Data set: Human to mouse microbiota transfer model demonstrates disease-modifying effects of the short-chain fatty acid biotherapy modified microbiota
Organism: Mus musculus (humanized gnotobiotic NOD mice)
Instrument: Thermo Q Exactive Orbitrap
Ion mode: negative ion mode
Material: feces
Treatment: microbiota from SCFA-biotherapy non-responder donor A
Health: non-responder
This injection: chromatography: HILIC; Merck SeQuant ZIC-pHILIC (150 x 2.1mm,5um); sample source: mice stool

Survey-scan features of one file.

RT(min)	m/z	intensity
12.07	240.0873	7.6e5
12.07	108.0452	5.2e5
12.07	259.1176	2.7e5
12.09	209.0662	1.4e6
12.09	204.0292	1.1e6
12.09	473.1495	4.0e5
12.09	206.0666	2.5e5
12.10	302.0882	7.5e5
12.10	302.1071	6.8e5
12.10	290.1403	6.1e5
12.10	149.0240	6.0e5
12.10	159.0297	5.3e5
12.10	213.0766	4.7e5
12.10	150.0554	3.4e5
12.10	341.0869	3.3e5
12.10	237.0876	3.2e5
12.10	149.0291	2.8e5
12.12	258.1819	2.5e6
12.12	244.0458	1.7e6
12.12	119.0347	1.2e6
12.12	316.1154	9.4e5
12.12	185.0565	8.4e5
12.12	421.1345	7.6e5
12.12	140.0351	4.9e5
12.12	240.0987	4.9e5
12.12	132.0300	3.3e5
12.12	294.0975	3.2e5
12.12	393.1025	3.2e5
12.12	285.1455	2.9e5
12.12	415.1801	2.7e5
12.12	207.0390	2.5e5
12.13	94.9804	1.8e6
12.13	231.0871	1.4e6
12.13	347.0961	6.2e5
12.13	289.1049	4.4e5
12.13	225.0491	3.9e5
12.13	87.0084	3.3e5
12.13	408.1504	3.2e5
12.13	347.1448	3.2e5
12.13	298.0910	3.1e5
12.13	395.1190	3.0e5
12.13	330.1318	2.6e5
12.15	243.1235	6.4e5
12.15	345.2135	5.8e5
12.15	440.1405	5.4e5
12.15	418.1463	3.2e5
12.15	157.0252	2.6e5
12.15	362.1276	2.5e5
12.16	149.0578	6.1e5
12.16	306.0904	2.9e5
12.16	421.2080	2.5e5
12.18	277.1164	1.1e6
12.18	387.2234	6.7e5
12.18	299.0991	4.9e5
12.18	239.1032	4.9e5
12.18	162.0307	4.7e5
12.18	89.0241	4.3e5
12.19	203.0922	8.8e5
12.19	199.0082	5.9e5
12.19	170.9965	2.7e5
12.19	436.1451	2.5e5
12.21	276.1083	1.1e6
12.21	171.0273	9.2e5
12.21	302.0451	4.1e5
12.21	246.1091	3.4e5
12.21	415.2296	3.0e5
12.21	301.0565	2.5e5
12.22	128.0715	1.6e6
12.22	179.0347	1.1e6
12.22	145.0615	5.7e5
12.22	269.1254	3.9e5
12.22	218.9942	2.8e5
12.22	400.2299	2.5e5
12.24	190.0718	1.9e6
12.24	244.0935	4.2e5
12.25	316.0656	1.0e6
12.25	337.0943	5.4e5
12.25	389.1670	3.4e5
12.25	149.0681	3.3e5
12.25	103.0398	3.2e5
12.25	134.0470	2.8e5
12.25	358.1492	2.7e5
12.27	94.9804	1.9e6
12.27	153.0389	9.9e5
12.27	198.0159	7.7e5
12.27	252.1350	4.0e5
12.27	353.1458	3.6e5
12.27	396.1290	3.3e5
12.27	268.0126	2.8e5
12.27	585.1794	2.5e5
12.29	409.0415	1.7e6
12.29	372.2242	6.9e5
12.29	198.0768	4.6e5
12.29	222.0980	3.5e5
12.29	343.2094	3.2e5
12.29	325.1401	3.1e5
12.30	239.1146	1.1e6
12.30	408.1502	4.0e5
12.30	246.0611	3.7e5
12.30	261.0976	3.5e5
